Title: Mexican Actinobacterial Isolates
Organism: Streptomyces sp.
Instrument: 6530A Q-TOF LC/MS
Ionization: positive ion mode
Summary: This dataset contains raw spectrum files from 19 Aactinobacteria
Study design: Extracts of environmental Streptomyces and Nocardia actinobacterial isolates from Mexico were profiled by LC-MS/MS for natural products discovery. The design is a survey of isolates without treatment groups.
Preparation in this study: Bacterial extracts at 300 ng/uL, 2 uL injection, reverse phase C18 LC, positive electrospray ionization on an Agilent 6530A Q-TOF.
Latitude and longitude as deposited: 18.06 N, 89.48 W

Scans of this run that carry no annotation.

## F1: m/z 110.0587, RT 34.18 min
(68.9918, 1000)  (69.7326, 328)  (81.0663, 506)

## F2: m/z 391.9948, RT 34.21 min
(115.7642, 41)  (123.4483, 113)  (149.0212, 1000)  (246.0600, 321)
(314.0226, 219)

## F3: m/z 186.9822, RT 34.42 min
(79.0549, 153)  (81.0665, 252)  (100.9580, 87)  (101.9639, 1000)
(102.0344, 42)  (142.1529, 479)

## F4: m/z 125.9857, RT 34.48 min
(72.9366, 296)  (82.0891, 58)  (84.9600, 1000)  (85.0710, 40)
(89.9331, 135)  (93.9553, 343)

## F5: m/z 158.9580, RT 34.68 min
(55.9435, 318)  (72.9395, 322)  (96.9680, 1000)  (97.9696, 375)
(99.9325, 457)  (102.0878, 327)  (113.9542, 80)  (114.0995, 124)
(122.9525, 123)

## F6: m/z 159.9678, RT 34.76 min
(56.9422, 400)  (96.9359, 119)  (97.0261, 59)  (97.9672, 1000)
(100.9329, 150)

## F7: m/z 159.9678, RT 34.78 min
(55.9358, 122)  (56.9395, 118)  (97.9678, 1000)

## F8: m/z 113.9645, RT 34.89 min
(55.0567, 375)  (72.9363, 1000)  (113.9661, 76)

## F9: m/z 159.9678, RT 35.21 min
(56.9433, 288)  (72.9358, 143)  (97.9690, 1000)  (100.9302, 154)
(141.0134, 42)

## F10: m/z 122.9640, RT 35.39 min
(61.0085, 979)  (81.9351, 1000)  (82.3442, 205)

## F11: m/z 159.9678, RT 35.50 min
(55.9371, 41)  (56.9437, 157)  (67.9610, 173)  (97.9698, 1000)
(113.9588, 76)  (118.9350, 182)

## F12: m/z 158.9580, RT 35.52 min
(67.4458, 172)  (72.9403, 1000)  (97.9650, 172)  (113.2948, 46)

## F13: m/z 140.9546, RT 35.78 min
(72.9372, 602)  (81.9360, 96)  (95.9532, 476)  (97.9696, 365)
(108.9621, 1000)  (109.0062, 68)  (113.9585, 376)

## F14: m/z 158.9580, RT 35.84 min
(71.9274, 85)  (85.9336, 102)  (96.9723, 1000)  (108.9566, 572)
(112.9482, 258)  (113.9597, 486)

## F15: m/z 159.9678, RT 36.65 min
(55.9344, 279)  (56.9441, 359)  (97.9685, 1000)  (112.9547, 51)

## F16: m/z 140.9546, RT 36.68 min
(67.9327, 421)  (95.0887, 68)  (108.9604, 1000)  (113.9632, 372)
(122.9656, 235)

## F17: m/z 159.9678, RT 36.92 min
(56.9442, 456)  (97.9688, 1000)  (100.0048, 71)  (117.9344, 72)
(141.9464, 51)

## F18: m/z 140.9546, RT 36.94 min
(72.9309, 66)  (95.0466, 529)  (95.0871, 1000)  (100.0728, 401)
(113.9611, 125)  (123.0425, 160)

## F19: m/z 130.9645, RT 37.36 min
(60.9408, 78)  (71.9274, 55)  (74.0247, 563)  (88.9346, 1000)
(89.9331, 833)  (112.9553, 211)

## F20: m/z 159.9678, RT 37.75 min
(56.9399, 122)  (97.9693, 1000)  (100.9320, 399)  (141.9527, 58)

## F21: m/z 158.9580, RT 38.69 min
(56.9410, 598)  (67.0526, 419)  (95.0877, 289)  (97.9680, 1000)
(122.9591, 205)

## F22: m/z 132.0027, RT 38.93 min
(60.9857, 449)  (67.9385, 454)  (72.9371, 1000)  (90.9030, 899)

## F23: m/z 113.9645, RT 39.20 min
(55.9339, 66)  (72.9386, 1000)  (113.9617, 307)

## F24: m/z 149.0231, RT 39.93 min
(92.8999, 74)  (102.0121, 547)  (105.0250, 1000)  (121.0200, 387)
